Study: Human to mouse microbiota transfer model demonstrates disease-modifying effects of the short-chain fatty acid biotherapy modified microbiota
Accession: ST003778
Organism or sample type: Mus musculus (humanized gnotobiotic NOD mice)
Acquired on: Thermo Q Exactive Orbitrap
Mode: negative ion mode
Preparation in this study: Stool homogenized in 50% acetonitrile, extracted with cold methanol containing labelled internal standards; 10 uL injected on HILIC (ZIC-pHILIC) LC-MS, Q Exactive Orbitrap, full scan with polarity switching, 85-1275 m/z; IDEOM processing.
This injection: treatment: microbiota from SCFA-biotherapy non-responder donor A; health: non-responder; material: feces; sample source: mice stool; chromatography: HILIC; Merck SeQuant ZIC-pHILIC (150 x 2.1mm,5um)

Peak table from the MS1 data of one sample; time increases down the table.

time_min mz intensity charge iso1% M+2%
12.12 407.165 2.0e5 - - -
12.13 239.104 1.0e6 - - -
12.13 302.136 4.1e5 - - -
12.13 393.102 2.1e5 - - -
12.15 255.135 1.7e6 - - -
12.15 323.084 1.7e6 1 16 -
12.15 361.127 8.8e5 1 21 -
12.15 263.035 3.7e5 - - -
12.15 372.150 2.2e5 - - -
12.16 203.067 1.6e6 - - -
12.16 316.115 1.1e6 - - -
12.16 231.087 1.0e6 - - -
12.16 119.035 7.6e5 - - -
12.16 225.049 2.9e5 - - -
12.16 109.041 2.2e5 - - -
12.16 280.082 2.1e5 - - -
12.18 162.031 1.1e6 - - -
12.18 171.028 6.6e5 - - -
12.18 244.094 5.9e5 - - -
12.18 157.062 4.9e5 - - -
12.18 243.124 4.4e5 - - -
12.18 345.066 4.0e5 - - -
12.18 421.134 2.5e5 - - -
12.19 203.092 6.8e5 - - -
12.19 372.026 6.2e5 - - -
12.19 131.035 4.5e5 - - -
12.19 240.099 4.0e5 - - -
12.19 277.116 3.1e5 - - -
12.19 293.045 2.8e5 - - -
12.19 269.126 2.6e5 - - -
12.19 298.091 2.0e5 - - -
12.21 218.994 7.1e5 - - -
12.21 240.088 5.2e5 - - -
12.21 569.114 5.0e5 - - -
12.21 395.120 5.0e5 - - -
12.21 201.077 4.9e5 - - -
12.21 431.024 4.6e5 - - -
12.21 252.050 3.5e5 - - -
12.21 328.116 2.5e5 - - -
12.21 256.138 2.2e5 - - -
12.22 128.072 5.4e5 - - -
12.22 190.054 4.0e5 - - -
12.22 119.048 3.0e5 - - -
12.22 319.101 2.2e5 - - -
12.22 226.039 2.1e5 - - -
12.22 118.041 2.0e5 - - -
12.24 409.042 1.5e6 - - -
12.24 316.066 7.4e5 - - -
12.24 228.088 6.9e5 - - -
12.24 413.079 6.1e5 - - -
12.24 287.137 5.0e5 - - -
12.24 149.035 4.9e5 - - -
12.24 149.058 3.6e5 - - -
12.24 827.165 2.6e5 - - -
12.24 412.147 2.4e5 - - -
12.24 273.084 2.3e5 - - -
12.24 308.088 2.1e5 - - -
12.24 649.347 2.0e5 - - -
12.25 258.098 1.0e6 - - -
12.25 385.092 1.0e6 - - -
12.25 293.088 6.0e5 - - -
12.25 179.035 5.4e5 - - -
12.25 259.071 4.7e5 - - -
12.25 197.005 4.0e5 - - -
12.25 347.097 2.9e5 - - -
12.25 233.028 2.6e5 - - -
12.25 207.008 2.6e5 - - -
12.25 216.060 2.4e5 - - -
12.25 309.082 2.3e5 - - -
12.27 302.046 4.0e5 - - -
12.27 369.178 3.7e5 - - -
12.27 383.025 2.8e5 - - -
12.27 473.150 2.0e5 - - -
12.28 192.043 4.5e5 - - -
12.28 396.127 2.0e5 - - -
12.30 275.077 2.5e6 1 10 -
12.30 215.056 2.0e6 - - -
12.30 207.051 1.4e6 - - -
12.30 239.115 8.0e5 - - -
12.30 333.146 5.0e5 - - -
12.30 344.146 4.8e5 - - -
12.30 381.028 4.5e5 - - -
12.30 157.087 2.2e5 - - -
12.30 346.114 2.1e5 - - -
12.31 188.093 3.3e5 - - -
12.31 268.013 3.0e5 - - -
12.31 389.167 2.2e5 - - -
12.31 316.997 2.0e5 - - -
12.31 372.222 2.0e5 - - -
12.33 511.085 1.0e6 1 27 -
12.33 160.062 5.1e5 - - -
12.33 291.073 2.5e5 - - -
12.35 176.056 4.1e5 - - -
12.35 159.030 3.4e5 - - -
12.35 253.072 2.8e5 - - -
12.35 533.067 2.4e5 - - -
12.35 127.897 2.3e5 - - -
12.35 256.071 2.2e5 - - -
12.35 236.056 2.1e5 - - -
12.36 272.922 4.3e5 - - -
12.36 201.051 3.0e5 - - -
12.36 309.061 2.5e5 - - -
12.36 355.163 2.0e5 - - -
12.38 122.085 1.4e6 - - -
12.38 181.018 8.4e5 - - -
12.38 272.125 7.9e5 - - -
12.38 255.039 3.1e5 - - -
12.38 458.153 3.0e5 - - -
12.38 386.095 2.9e5 - - -
12.38 240.028 2.2e5 - - -
12.39 269.069 1.6e6 1 14 -
12.39 254.078 4.6e5 - - -
12.39 375.034 3.0e5 - - -
12.41 204.051 6.2e5 - - -
12.41 400.867 4.3e5 - - -
12.41 230.114 4.2e5 - - -
12.41 387.140 4.2e5 - - -
12.41 418.145 2.6e5 - - -
12.41 344.098 2.5e5 - - -
12.41 209.091 2.2e5 - - -
12.41 268.046 2.1e5 - - -
12.41 204.913 2.0e5 - - -
12.41 385.024 2.0e5 - - -
12.42 187.109 1.1e6 - - -
12.42 114.020 3.7e5 - - -
12.42 408.151 3.1e5 - - -
12.42 318.119 2.4e5 - - -
12.42 335.057 2.1e5 - - -
12.42 135.535 2.0e5 - - -
12.44 255.070 1.6e6 - - -
12.44 200.056 1.2e6 - - -
12.44 276.109 8.0e5 - - -
12.44 264.060 5.4e5 - - -
12.44 152.986 3.2e5 - - -
12.44 410.045 2.9e5 - - -
12.44 122.975 2.9e5 - - -
12.45 171.041 1.4e6 - - -
12.45 210.078 6.8e5 - - -
12.45 150.042 6.6e5 - - -
12.45 261.061 4.7e5 - - -
12.45 423.224 2.4e5 - - -
12.47 216.099 1.0e6 - - -
12.47 377.156 2.4e5 - - -
12.48 180.078 1.8e6 1 11 -
12.48 208.047 6.4e5 - - -
12.48 306.120 5.3e5 - - -
12.48 289.105 3.9e5 - - -
12.48 222.050 3.4e5 - - -
12.48 210.088 2.6e5 - - -
12.48 172.024 2.4e5 - - -
12.50 233.103 1.4e6 - - -
12.50 240.051 4.3e5 - - -
12.50 217.035 3.4e5 - - -
12.50 427.145 3.1e5 - - -
12.50 203.997 2.9e5 - - -
12.50 173.045 2.7e5 - - -
12.50 222.008 2.3e5 - - -
12.51 185.012 1.6e6 - - -
12.51 278.088 9.9e5 - - -
12.51 345.080 7.7e5 - - -
12.51 227.005 4.9e5 - - -
12.51 124.001 3.8e5 - - -
12.51 359.076 2.8e5 - - -
12.51 268.924 2.7e5 - - -
12.53 136.088 8.5e5 - - -
12.53 174.041 4.0e5 - - -
12.53 197.056 2.8e5 - - -
12.53 242.052 2.6e5 - - -
12.53 327.087 2.2e5 - - -
12.54 249.005 9.7e5 - - -
12.54 334.896 8.0e5 - - -
12.54 137.035 5.0e5 - - -
12.54 200.984 3.3e5 - - -
12.54 192.981 3.1e5 - - -
12.54 364.115 2.9e5 - - -
12.54 96.988 2.7e5 - - -
12.54 354.969 2.5e5 - - -
12.54 377.108 2.0e5 - - -
12.56 140.978 2.0e6 - - -
12.56 228.099 1.5e6 - - -
12.56 257.078 7.2e5 - - -
12.56 145.984 5.9e5 - - -
12.56 144.958 5.4e5 - - -
12.56 174.968 3.5e5 - - -
12.56 242.114 2.8e5 - - -
12.56 341.099 2.4e5 - - -
12.56 102.990 2.4e5 - - -
12.56 206.997 2.1e5 - - -
12.57 294.903 1.2e6 - - -
12.57 304.050 5.9e5 - - -
12.57 198.077 3.0e5 - - -
12.57 87.009 2.9e5 - - -
12.57 228.957 2.8e5 - - -
12.57 215.067 2.5e5 - - -
12.57 220.073 2.4e5 - - -
12.57 275.023 2.2e5 - - -
12.57 240.976 2.0e5 - - -
12.59 312.915 3.9e5 - - -
12.59 341.147 2.9e5 - - -
12.60 300.120 9.3e5 - - -
12.60 403.121 9.1e5 - - -
12.60 175.072 4.6e5 - - -
12.60 252.088 3.9e5 - - -
12.60 159.041 3.1e5 - - -
12.60 311.124 2.7e5 - - -
12.60 250.081 2.6e5 - - -
12.60 154.026 2.4e5 - - -
12.60 246.930 2.3e5 - - -
12.60 715.470 2.3e5 - - -
12.62 266.078 7.9e5 - - -
12.62 182.013 3.8e5 - - -
12.62 385.161 3.3e5 - - -
12.62 679.356 2.6e5 - - -
12.63 175.061 1.3e6 - - -
12.63 163.061 1.1e6 - - -
12.63 321.083 6.8e5 - - -
12.63 202.060 5.1e5 - - -
12.63 333.029 3.8e5 - - -
12.63 278.045 3.5e5 - - -
12.63 331.162 2.8e5 - - -
12.63 226.993 2.5e5 - - -
12.63 230.994 2.1e5 - - -
12.65 158.082 7.5e5 - - -
12.65 268.082 5.9e5 - - -
12.65 226.985 3.3e5 - - -
12.65 404.123 2.6e5 - - -
12.65 243.099 2.5e5 - - -
12.66 120.070 8.0e5 - - -
12.66 168.078 5.6e5 - - -
12.66 289.140 5.5e5 - - -
12.66 155.002 5.1e5 - - -
12.66 287.125 4.2e5 - - -
12.66 276.073 3.2e5 - - -
12.66 189.943 2.7e5 - - -
12.66 101.989 2.4e5 - - -
12.66 370.125 2.1e5 - - -
12.68 206.950 2.5e6 - - -
12.68 330.061 2.2e6 1 14 -
12.68 152.083 4.6e5 - - -
12.68 293.112 2.8e5 - - -
12.68 198.040 2.8e5 - - -
12.68 319.101 2.7e5 - - -
12.68 509.087 2.5e5 - - -
12.68 176.093 2.3e5 - - -
12.68 265.042 2.3e5 - - -
12.68 255.099 2.2e5 - - -
12.69 271.130 1.3e6 - - -
12.69 382.142 6.3e5 1 36 -
12.69 335.147 2.5e5 - - -
12.69 132.535 2.0e5 - - -
12.71 282.084 2.2e6 - - -
12.71 203.067 2.0e6 - - -
12.71 287.052 1.3e6 - - -
12.71 283.093 5.7e5 - - -
12.71 352.043 5.0e5 - - -
12.71 304.066 3.6e5 - - -
12.72 325.101 2.5e5 - - -
12.72 339.073 2.4e5 - - -
12.72 321.066 2.1e5 - - -
12.74 173.065 8.5e5 - - -
12.74 297.120 6.8e5 - - -
12.74 373.125 4.2e5 - - -
12.74 169.018 3.1e5 - - -
12.75 296.100 2.4e6 - - -
12.75 398.075 2.1e6 2 40 -
12.75 178.072 1.5e6 - - -
12.75 286.188 4.8e5 - - -
12.75 225.049 4.3e5 - - -
12.75 250.093 4.0e5 - - -
12.75 798.159 3.6e5 - - -
12.75 267.025 3.4e5 - - -
12.75 213.088 2.8e5 - - -
12.75 298.105 2.7e5 - - -
12.75 368.098 2.5e5 - - -
12.75 156.078 2.4e5 - - -
12.75 156.067 2.4e5 - - -
12.75 347.111 2.3e5 - - -
12.75 111.020 2.2e5 - - -
12.77 245.043 1.6e6 - - -
12.77 513.329 4.2e5 - - -
12.77 213.007 3.9e5 - - -
12.77 192.059 3.5e5 - - -
12.77 294.991 2.8e5 - - -
12.77 239.056 2.5e5 - - -
12.77 403.087 2.1e5 - - -
12.77 299.044 2.0e5 - - -
12.78 252.110 2.1e5 - - -
12.80 194.043 2.3e6 - - -
12.80 299.089 8.9e5 - - -
12.80 199.028 8.6e5 - - -
12.80 136.033 8.4e5 - - -
12.80 318.082 6.4e5 - - -
12.80 297.104 3.8e5 - - -
12.80 262.907 2.1e5 - - -
12.81 302.088 2.3e6 1 15 -
12.81 154.014 1.0e6 - - -
12.81 244.082 9.6e5 - - -
12.81 343.103 4.9e5 - - -
12.81 325.078 3.7e5 - - -
12.81 188.995 3.5e5 - - -
12.81 197.068 2.9e5 - - -
12.81 559.186 2.9e5 - - -
12.81 118.051 2.8e5 - - -
12.81 355.150 2.6e5 - - -
12.81 218.103 2.6e5 - - -
12.81 135.045 2.1e5 - - -
12.83 196.073 9.8e5 - - -
12.83 162.077 9.1e5 - - -
12.83 122.025 8.2e5 - - -
12.83 246.061 4.6e5 - - -
12.83 218.055 3.7e5 - - -
12.83 355.114 2.5e5 - - -
12.85 281.066 7.9e5 - - -
12.85 234.036 7.4e5 - - -
12.85 300.008 3.4e5 - - -
12.85 409.209 2.7e5 - - -
12.85 124.007 2.4e5 - - -
12.85 221.012 2.0e5 - - -
12.85 144.030 2.0e5 - - -
12.86 284.076 8.6e5 - - -
12.86 258.182 4.3e5 - - -
12.86 224.067 3.6e5 - - -
12.86 306.058 2.5e5 - - -
12.86 357.077 2.4e5 - - -
12.86 204.088 2.3e5 - - -
12.88 94.980 2.0e6 - - -
12.88 797.156 8.5e5 - - -
12.88 313.056 2.6e5 - - -
12.88 277.093 2.4e5 - - -
12.89 129.019 1.3e6 - - -
12.89 255.062 2.6e5 - - -
12.91 126.905 5.8e5 - - -
12.91 110.025 3.4e5 - - -
12.91 370.062 2.4e5 - - -
12.91 217.047 2.1e5 - - -
12.91 203.056 2.0e5 - - -
12.92 231.099 4.4e5 - - -
12.92 148.077 3.6e5 - - -
12.92 301.127 2.1e5 - - -
12.94 284.044 1.4e6 - - -
12.94 304.103 7.3e5 - - -
12.94 190.072 5.0e5 - - -
12.94 186.088 2.0e5 - - -
12.95 267.072 1.4e6 - - -
12.95 158.119 1.0e6 - - -
12.95 180.958 4.7e5 - - -
12.95 268.068 4.1e5 - - -
12.95 183.028 2.9e5 - - -
12.95 330.131 2.5e5 - - -
12.95 539.103 2.1e5 - - -
12.95 145.979 2.1e5 - - -
12.95 213.077 2.1e5 - - -
12.97 220.119 1.4e6 - - -
12.97 348.081 7.5e5 - - -
12.97 185.013 5.9e5 - - -
12.97 327.131 2.7e5 - - -
12.97 222.098 2.3e5 - - -
12.97 269.078 2.0e5 - - -
12.98 152.996 1.4e6 - - -
12.98 288.122 6.5e5 - - -
12.98 140.966 6.2e5 - - -
12.98 307.096 4.6e5 - - -
12.98 99.045 3.3e5 - - -
12.98 325.115 2.3e5 - - -
13.00 197.045 2.1e6 1 11 -
13.00 282.109 1.1e6 - - -
13.00 202.072 1.1e6 - - -
13.00 167.021 9.5e5 - - -
13.00 242.041 8.1e5 - - -
13.00 113.036 7.7e5 - - -
13.00 319.115 5.1e5 - - -
13.00 328.103 2.8e5 - - -
13.00 151.040 2.3e5 - - -
13.01 362.183 1.3e6 - - -
13.01 343.031 8.7e5 - - -
13.01 206.103 4.6e5 - - -
13.01 359.090 4.6e5 1 36 -
13.01 165.055 3.0e5 - - -
13.01 384.165 2.8e5 - - -
13.01 132.067 2.2e5 - - -
13.03 190.094 1.0e6 - - -
13.03 144.103 3.9e5 - - -
13.04 202.049 2.4e6 1 9 29
13.04 405.071 9.8e5 - - -
13.04 308.013 3.7e5 - - -
13.04 187.022 3.4e5 - - -
13.04 328.134 3.1e5 - - -
13.04 279.072 2.7e5 - - -
13.04 151.061 2.5e5 - - -
13.04 365.013 2.2e5 - - -
13.04 230.114 2.2e5 - - -
13.06 94.980 2.0e6 - - -
13.06 242.067 8.6e5 - - -
13.06 220.061 3.0e5 - - -
13.06 452.140 2.8e5 - - -
13.06 331.117 2.8e5 - - -
13.06 318.067 2.5e5 - - -
13.06 241.072 2.5e5 - - -
13.06 211.001 2.1e5 - - -
13.07 258.109 7.9e5 - - -
